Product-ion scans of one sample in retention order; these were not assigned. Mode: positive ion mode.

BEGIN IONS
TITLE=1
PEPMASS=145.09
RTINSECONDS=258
103.956 3
104.009 5
117.070 2
121.966 21
122.019 100
127.039 2
END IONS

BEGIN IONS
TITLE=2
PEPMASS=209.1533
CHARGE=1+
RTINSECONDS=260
105.034 28
105.070 18
107.086 46
109.065 12
109.101 21
111.081 18
119.086 14
121.065 20
121.101 32
123.081 33
125.060 12
125.096 12
131.086 22
133.101 40
135.081 17
135.117 20
145.101 17
149.060 39
149.096 18
149.132 26
151.112 30
153.091 19
163.111 17
163.148 16
173.132 41
177.055 14
191.143 62
209.153 100
END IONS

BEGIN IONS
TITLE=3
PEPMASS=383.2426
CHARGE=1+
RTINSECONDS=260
105.070 9
107.086 29
109.101 54
119.086 24
121.101 21
123.081 25
125.096 33
131.086 9
133.101 22
137.096 9
145.101 10
147.117 17
149.059 9
149.097 11
151.075 19
151.111 12
155.107 10
159.117 11
161.096 20
163.111 19
193.123 38
195.100 9
211.094 20
273.186 9
291.195 47
347.221 10
365.230 27
383.242 100
END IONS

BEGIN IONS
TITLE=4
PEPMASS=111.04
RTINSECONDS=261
103.848 100
END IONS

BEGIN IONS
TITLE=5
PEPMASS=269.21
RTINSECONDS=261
107.086 36
109.101 37
111.081 10
113.096 52
119.086 16
121.101 100
123.081 12
123.117 34
125.060 10
125.096 10
127.112 10
133.101 17
135.080 11
135.117 61
137.133 10
143.070 15
145.101 15
147.116 16
149.096 14
149.132 22
153.127 14
159.117 16
161.132 10
165.127 29
205.195 51
215.179 26
233.190 40
251.201 26
END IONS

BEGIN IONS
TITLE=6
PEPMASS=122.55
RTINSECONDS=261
100.025 42
105.034 54
105.070 25
107.103 20
116.966 100
117.966 37
END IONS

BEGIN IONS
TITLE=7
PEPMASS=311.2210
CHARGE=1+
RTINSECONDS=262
105.070 21
107.086 36
109.101 72
111.081 20
119.086 29
121.101 53
123.081 21
125.096 43
127.112 71
131.085 21
133.101 33
135.117 18
137.096 20
139.112 28
145.101 19
147.116 25
149.096 31
149.132 19
151.112 20
155.106 49
163.111 37
165.127 29
209.117 81
237.112 61
247.206 21
275.200 100
293.210 88
311.219 22
END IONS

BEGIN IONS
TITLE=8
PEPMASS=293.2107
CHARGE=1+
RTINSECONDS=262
105.070 30
107.049 26
107.086 46
109.101 43
119.086 33
121.101 31
123.080 21
125.096 29
131.086 28
133.101 37
135.080 19
135.117 21
137.096 30
145.101 27
147.117 32
149.096 87
151.112 69
159.117 28
163.111 49
165.127 19
173.133 18
177.127 29
191.143 20
223.132 31
229.195 19
257.190 21
275.200 100
293.210 80
END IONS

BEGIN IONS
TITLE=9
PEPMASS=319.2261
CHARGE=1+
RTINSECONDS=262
105.070 18
107.086 35
109.101 33
111.081 9
113.023 8
115.039 17
119.086 34
121.101 67
123.117 14
131.085 9
133.101 29
135.117 35
145.101 13
147.117 23
149.133 14
159.117 13
161.132 19
173.132 9
175.149 8
187.148 7
189.164 49
191.179 64
201.163 10
202.172 8
255.210 11
273.220 8
301.216 23
319.224 100
END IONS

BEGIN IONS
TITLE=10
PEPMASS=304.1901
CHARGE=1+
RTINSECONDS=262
107.086 2
109.101 2
111.117 2
112.076 2
122.036 2
122.081 10
133.101 8
137.060 100
151.112 5
168.138 15
286.075 1
304.190 2
END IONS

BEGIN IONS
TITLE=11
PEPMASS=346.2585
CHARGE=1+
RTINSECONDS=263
107.086 27
109.101 27
119.086 13
121.101 21
123.081 30
125.096 46
127.112 19
133.101 17
135.117 13
137.096 11
139.112 20
141.091 10
149.096 13
149.132 14
151.112 11
155.107 48
163.112 16
165.127 15
167.107 10
177.127 11
187.096 13
189.112 21
247.205 10
251.200 23
265.216 20
275.200 32
293.211 100
311.221 15
END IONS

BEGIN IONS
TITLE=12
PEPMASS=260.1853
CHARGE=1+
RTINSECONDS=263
104.107 4
109.065 20
127.075 79
128.958 2
137.060 100
139.112 2
155.070 42
173.081 72
225.150 3
243.158 7
END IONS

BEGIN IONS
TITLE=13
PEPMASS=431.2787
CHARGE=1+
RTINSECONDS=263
105.070 50
107.086 68
109.101 63
119.086 100
121.101 97
123.080 31
125.096 22
131.085 29
133.101 60
135.080 30
135.117 36
145.101 60
147.117 58
149.132 55
157.101 36
159.117 64
161.132 48
163.148 27
171.116 28
173.132 48
175.148 25
185.132 30
187.147 33
189.163 65
201.164 22
211.148 21
227.179 20
431.284 43
END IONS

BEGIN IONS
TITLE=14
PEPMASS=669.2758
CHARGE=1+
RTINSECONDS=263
105.070 3
119.085 2
129.070 2
131.085 5
133.101 2
143.085 3
145.101 2
157.101 3
163.111 2
169.101 11
181.101 2
183.116 2
185.132 8
203.142 2
209.132 5
211.094 2
227.144 22
245.155 4
287.164 8
309.145 8
369.166 16
407.205 3
429.188 38
489.137 2
489.209 72
549.230 100
609.251 70
669.266 10
END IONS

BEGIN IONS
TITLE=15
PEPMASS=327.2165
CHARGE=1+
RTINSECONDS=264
105.070 25
107.086 39
109.101 38
111.081 51
119.086 36
121.101 36
123.081 33
125.096 34
133.101 32
135.117 38
137.096 37
139.112 25
147.080 19
147.117 23
149.096 20
155.107 21
163.112 31
165.091 55
175.112 22
179.106 26
181.122 24
193.122 43
227.179 23
245.190 59
263.200 56
273.185 51
291.195 100
327.214 32
END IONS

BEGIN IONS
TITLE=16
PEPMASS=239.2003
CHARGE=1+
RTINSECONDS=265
105.034 20
105.070 12
107.086 12
109.065 6
109.101 47
111.117 7
119.086 13
121.101 19
123.081 21
123.117 23
133.101 16
135.117 9
137.096 11
137.133 12
139.112 6
147.117 20
151.112 11
153.091 10
161.132 10
163.075 16
175.148 8
177.104 6
193.195 7
203.179 31
211.173 10
211.205 100
221.154 13
221.190 15
END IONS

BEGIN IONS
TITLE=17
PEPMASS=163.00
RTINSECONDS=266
105.034 43
107.086 2
116.966 27
117.070 1
121.101 1
131.049 2
139.982 100
145.065 2
END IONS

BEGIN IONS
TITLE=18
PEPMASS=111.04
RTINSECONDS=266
111.044 53
111.081 100
END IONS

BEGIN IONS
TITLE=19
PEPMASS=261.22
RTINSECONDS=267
105.070 6
107.086 13
109.101 10
119.086 8
121.101 22
123.081 6
123.117 6
131.085 9
133.101 13
135.117 16
145.101 13
147.117 16
149.023 13
149.132 13
151.112 7
159.117 12
161.132 14
163.112 43
163.148 7
165.127 7
173.132 9
175.148 12
177.127 11
187.148 8
191.143 7
205.158 7
243.210 40
261.221 100
END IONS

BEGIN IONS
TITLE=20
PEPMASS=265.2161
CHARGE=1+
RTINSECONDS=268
107.086 24
109.065 12
109.102 75
119.086 15
121.065 12
121.101 27
123.080 10
123.117 100
131.086 12
133.101 21
135.080 11
135.117 29
137.132 22
145.101 11
147.117 11
149.096 21
149.132 25
151.111 10
159.117 16
163.112 11
167.106 12
173.132 28
177.127 11
209.153 11
219.174 13
229.195 10
247.205 22
265.216 89
END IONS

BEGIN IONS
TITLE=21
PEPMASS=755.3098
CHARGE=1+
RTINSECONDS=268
105.070 3
107.086 3
117.070 6
119.085 4
129.070 4
131.086 5
141.070 4
143.085 5
147.080 3
155.085 5
167.085 4
169.100 7
181.101 3
195.116 17
211.148 4
235.148 4
253.158 40
271.170 4
313.179 17
335.160 6
373.201 4
395.182 14
455.203 29
515.224 47
575.245 75
635.266 100
695.288 72
755.307 15
END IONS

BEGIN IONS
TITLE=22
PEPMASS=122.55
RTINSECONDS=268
100.025 83
105.034 24
116.966 100
117.966 40
END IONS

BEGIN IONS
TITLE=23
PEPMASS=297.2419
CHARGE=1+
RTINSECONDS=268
107.086 64
109.101 93
111.081 31
119.086 18
121.101 100
123.117 29
127.112 69
133.101 16
135.117 97
137.132 25
139.076 13
145.101 13
147.117 22
149.132 85
151.148 22
157.086 18
159.116 17
161.133 19
163.112 27
163.148 17
167.143 17
173.132 18
177.127 14
179.143 12
233.226 49
243.211 34
261.221 59
279.231 45
END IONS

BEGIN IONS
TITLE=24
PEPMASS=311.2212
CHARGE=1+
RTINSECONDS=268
105.070 30
107.086 58
109.101 84
119.086 40
121.101 60
123.081 32
123.117 29
125.096 30
127.112 55
131.085 30
133.101 59
135.117 50
137.096 40
139.111 49
149.096 31
151.112 33
155.106 64
159.117 40
163.112 40
165.127 31
167.107 46
177.127 32
209.117 31
229.195 32
247.206 35
257.189 35
275.200 100
293.210 84
END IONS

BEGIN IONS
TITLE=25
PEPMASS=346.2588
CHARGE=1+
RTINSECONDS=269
107.086 3
109.101 8
119.085 2
121.101 5
123.117 6
125.096 4
127.112 2
133.101 3
135.117 3
137.132 2
139.111 4
145.101 2
147.116 2
153.091 2
155.106 7
163.111 2
165.127 2
167.107 5
173.117 2
181.122 3
189.112 2
209.154 2
229.195 5
247.205 15
265.216 100
275.200 7
293.210 15
311.220 3
END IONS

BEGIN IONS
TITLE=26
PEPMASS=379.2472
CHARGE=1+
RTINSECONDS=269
107.086 52
109.065 20
109.101 36
121.101 25
123.080 24
125.059 21
125.096 42
127.075 22
127.112 40
133.101 42
135.080 29
135.117 27
141.090 22
145.101 23
147.117 40
149.096 30
151.111 23
155.106 21
163.111 22
165.127 23
173.131 35
193.158 22
209.117 53
211.169 24
259.169 22
269.050 22
361.236 27
379.246 100
END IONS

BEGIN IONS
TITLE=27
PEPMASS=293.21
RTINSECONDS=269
105.070 32
107.049 38
107.086 47
109.101 38
111.081 24
119.086 42
121.101 39
123.081 26
123.117 27
131.085 31
133.101 53
135.117 41
137.096 34
145.101 33
147.117 35
149.096 33
149.132 35
151.112 100
159.117 48
161.096 49
163.112 86
173.132 34
177.127 65
229.195 53
247.205 59
257.190 29
275.200 99
293.210 91
END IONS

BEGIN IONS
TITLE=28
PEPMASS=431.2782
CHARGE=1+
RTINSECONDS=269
105.070 51
107.086 49
109.101 51
119.086 93
121.101 100
123.081 24
123.117 25
131.085 31
133.101 49
135.080 18
135.117 24
145.101 58
147.117 56
149.096 21
149.132 45
157.102 24
159.117 64
161.132 43
163.148 26
171.116 26
173.132 55
175.148 20
185.132 19
187.148 45
189.163 78
197.132 20
201.164 26
431.284 45
END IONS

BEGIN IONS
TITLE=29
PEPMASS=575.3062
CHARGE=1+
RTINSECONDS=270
107.086 6
111.081 9
125.060 8
125.096 39
139.075 10
143.070 15
143.106 4
153.091 12
157.086 13
171.102 15
175.097 24
189.112 57
199.096 14
213.112 38
227.127 100
231.121 8
245.138 20
351.180 7
365.196 5
369.190 13
379.213 6
383.206 13
387.201 18
397.223 10
401.217 8
415.229 8
521.276 5
539.283 7
END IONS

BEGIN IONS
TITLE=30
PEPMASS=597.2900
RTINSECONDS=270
107.086 2
125.096 7
183.063 9
189.112 6
197.078 13
199.096 5
211.094 38
213.111 6
227.127 20
335.219 2
353.231 11
409.183 64
409.260 11
423.196 26
437.214 38
439.230 21
479.262 9
561.345 7
579.352 37
597.286 100
END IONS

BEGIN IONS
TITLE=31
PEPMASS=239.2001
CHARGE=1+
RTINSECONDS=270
105.034 32
105.070 10
107.086 14
109.101 55
111.117 11
119.086 15
121.101 17
123.081 16
123.117 30
125.096 13
133.101 15
135.117 7
137.096 15
137.132 8
139.112 7
147.116 15
151.075 9
151.148 8
153.091 13
161.132 10
163.075 18
165.091 8
193.195 10
203.179 22
211.205 100
221.117 9
221.153 12
221.188 12
END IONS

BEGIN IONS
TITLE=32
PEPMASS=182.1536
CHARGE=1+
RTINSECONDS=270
100.076 2
105.034 2
105.070 5
106.037 9
107.086 7
109.065 1
109.101 21
112.076 1
114.091 10
116.966 1
121.101 1
123.117 4
126.091 12
133.101 28
135.117 8
137.060 10
138.063 3
138.128 4
139.982 1
140.143 1
140.951 1
147.117 3
151.112 10
153.127 9
164.142 1
165.127 2
171.084 1
182.154 100
END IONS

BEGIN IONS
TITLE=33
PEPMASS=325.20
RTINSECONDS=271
105.070 12
107.086 17
109.101 27
111.081 16
119.086 20
121.101 15
123.080 20
125.096 18
131.086 14
135.081 13
137.060 31
137.096 23
145.101 12
149.096 18
151.075 49
153.091 17
155.106 21
163.111 22
179.107 48
191.107 18
193.122 100
205.122 12
223.132 13
226.111 13
261.185 17
289.180 37
307.189 19
325.198 33
END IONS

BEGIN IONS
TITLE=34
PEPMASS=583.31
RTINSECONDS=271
107.085 2
109.065 1
111.080 1
123.042 3
125.096 4
133.100 1
153.091 1
157.085 1
167.068 1
169.084 3
171.101 1
175.096 1
183.099 5
189.112 3
197.078 6
211.094 12
213.112 5
227.127 10
245.136 2
249.109 3
353.226 1
373.220 2
387.232 1
395.203 37
409.218 18
423.196 14
437.213 6
583.305 100
END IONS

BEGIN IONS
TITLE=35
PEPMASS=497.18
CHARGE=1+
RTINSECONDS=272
125.096 1
129.052 1
133.101 1
157.083 1
233.078 31
277.067 3
305.098 1
375.143 1
381.094 20
497.178 100
END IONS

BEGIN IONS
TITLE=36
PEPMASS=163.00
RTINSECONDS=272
105.034 50
107.086 2
116.966 27
117.070 1
139.982 100
145.065 2
END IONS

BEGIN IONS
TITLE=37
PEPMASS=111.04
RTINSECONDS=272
111.044 50
111.081 100
111.092 17
END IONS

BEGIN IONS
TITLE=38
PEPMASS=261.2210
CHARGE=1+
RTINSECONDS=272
105.070 8
107.086 11
109.101 13
119.086 8
121.101 28
123.117 7
131.086 14
133.101 18
135.117 23
137.096 10
145.101 15
147.117 19
149.023 19
149.096 51
149.133 10
159.116 10
161.132 29
163.112 23
163.148 9
173.132 14
175.147 8
177.128 12
187.148 8
191.143 8
233.225 8
243.138 8
243.210 52
261.221 100
END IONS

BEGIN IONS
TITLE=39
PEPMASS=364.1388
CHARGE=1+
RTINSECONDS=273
105.034 56
109.101 2
113.096 1
123.117 1
149.060 100
179.179 2
181.049 39
187.132 1
197.190 2
END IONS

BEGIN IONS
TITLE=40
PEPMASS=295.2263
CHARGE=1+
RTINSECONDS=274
105.070 13
107.086 30
109.101 37
111.081 14
119.086 33
121.101 34
123.081 13
125.096 13
133.101 32
135.117 24
137.096 100
139.112 19
145.101 14
147.117 20
149.132 19
151.112 44
161.132 21
163.111 24
165.127 28
175.148 14
177.127 16
181.122 16
231.210 19
241.195 17
249.221 31
259.206 22
277.216 40
295.225 14
END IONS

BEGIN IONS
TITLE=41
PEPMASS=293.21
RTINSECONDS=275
105.070 24
107.086 43
109.065 20
109.101 29
119.086 25
121.101 32
123.080 21
125.096 24
131.085 24
133.101 27
135.080 20
135.117 31
137.096 37
145.101 28
147.116 28
149.096 51
149.132 29
151.112 84
159.117 23
163.111 44
165.127 24
177.127 29
223.133 25
229.195 19
247.205 28
257.190 25
275.200 80
293.210 100
END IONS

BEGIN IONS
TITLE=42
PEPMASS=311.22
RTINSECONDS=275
105.070 21
107.086 42
109.101 52
113.096 26
119.085 29
121.101 35
123.081 28
123.117 24
125.096 41
127.112 38
131.085 22
133.101 27
135.080 28
135.116 25
139.112 22
145.101 24
147.117 23
149.096 35
155.106 24
163.111 30
165.127 23
223.206 26
229.195 24
247.205 33
265.216 22
275.200 100
293.210 95
311.220 20
END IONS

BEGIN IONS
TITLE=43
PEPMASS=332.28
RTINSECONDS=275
107.086 41
109.101 57
113.096 20
121.101 95
123.117 52
125.096 32
126.099 28
131.086 19
133.101 29
135.117 78
137.132 29
139.112 36
141.127 98
145.101 20
147.117 30
149.060 26
149.096 36
149.132 44
151.112 20
155.106 19
161.132 31
163.112 24
163.148 21
233.226 65
243.211 37
251.200 41
261.220 85
279.231 100
END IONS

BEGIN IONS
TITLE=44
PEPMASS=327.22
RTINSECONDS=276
105.070 43
107.086 96
109.065 38
109.101 100
111.081 41
115.076 53
119.085 61
121.101 79
123.080 47
125.096 98
133.065 47
133.101 80
135.081 43
135.117 44
137.096 57
139.112 79
141.091 52
147.117 61
149.132 47
151.075 82
161.132 38
163.112 40
165.091 75
177.127 58
179.070 39
207.137 47
263.201 65
291.195 86
END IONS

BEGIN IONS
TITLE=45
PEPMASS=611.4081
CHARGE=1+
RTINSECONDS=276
107.087 2
109.103 2
125.096 6
133.102 2
135.081 1
137.061 2
143.108 1
157.087 1
171.103 2
175.098 3
189.112 8
197.078 28
209.117 1
211.094 55
213.112 11
225.111 3
227.127 22
249.108 4
353.229 1
367.208 5
401.216 4
409.218 3
415.231 2
423.197 100
437.214 53
439.231 2
451.229 5
593.322 3
END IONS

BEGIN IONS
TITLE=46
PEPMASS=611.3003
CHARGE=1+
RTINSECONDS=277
107.087 1
125.096 3
135.081 1
137.061 1
157.086 1
171.102 1
175.097 1
189.112 4
197.078 13
211.094 31
213.112 6
225.111 1
227.127 11
249.110 2
267.120 1
367.210 2
401.216 2
409.215 2
415.231 1
423.197 51
437.214 29
441.205 1
451.228 1
535.321 1
593.324 1
611.300 100
END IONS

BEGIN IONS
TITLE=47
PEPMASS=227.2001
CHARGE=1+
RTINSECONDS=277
107.086 60
109.101 78
111.044 12
111.081 38
111.117 13
121.101 55
123.081 18
123.117 15
125.096 100
127.112 12
133.101 10
135.080 13
135.117 60
139.111 19
145.101 11
149.132 38
151.112 22
153.091 16
153.127 36
163.111 11
167.143 10
171.102 9
181.122 9
189.112 28
191.143 9
191.179 42
209.153 16
209.190 12
END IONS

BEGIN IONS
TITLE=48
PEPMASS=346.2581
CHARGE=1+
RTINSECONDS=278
107.086 8
109.101 15
111.081 7
113.096 6
119.086 7
121.102 14
125.096 7
127.112 8
133.101 9
135.117 7
137.096 9
139.075 7
147.116 4
149.096 14
153.091 4
155.106 15
157.086 9
163.148 7
167.106 9
175.097 6
229.195 27
247.205 70
257.189 13
265.216 100
275.200 57
293.211 86
311.185 7
311.222 6
END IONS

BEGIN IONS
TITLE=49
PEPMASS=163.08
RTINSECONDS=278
105.034 100
107.086 2
116.966 23
117.070 1
139.982 100
145.064 2
END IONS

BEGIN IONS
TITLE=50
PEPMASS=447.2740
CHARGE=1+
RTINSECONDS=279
105.070 38
107.086 47
109.101 44
119.086 76
121.101 76
125.096 27
131.085 20
133.101 41
135.081 18
135.117 31
139.075 22
145.101 59
147.117 52
149.133 31
157.101 27
159.117 54
161.096 17
161.132 32
171.117 20
173.132 35
175.148 17
185.132 24
187.147 32
189.164 48
199.149 25
223.148 18
227.179 17
447.274 100
END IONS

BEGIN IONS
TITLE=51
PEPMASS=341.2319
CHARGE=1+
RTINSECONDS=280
105.034 39
105.070 28
107.086 56
109.102 100
119.086 35
121.101 58
123.080 90
125.096 67
133.101 34
135.117 68
137.096 41
139.111 29
141.091 28
147.116 40
149.060 83
149.096 30
151.075 38
151.112 25
153.091 33
153.128 30
155.106 35
187.096 27
193.122 33
199.133 36
277.215 73
288.167 41
295.225 31
305.211 65
END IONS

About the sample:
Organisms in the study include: Homo sapiens, Felis catus
Instrument: qExactive
This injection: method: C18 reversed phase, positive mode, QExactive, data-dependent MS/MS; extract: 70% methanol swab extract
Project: Fermentation Festival Samples GNPS
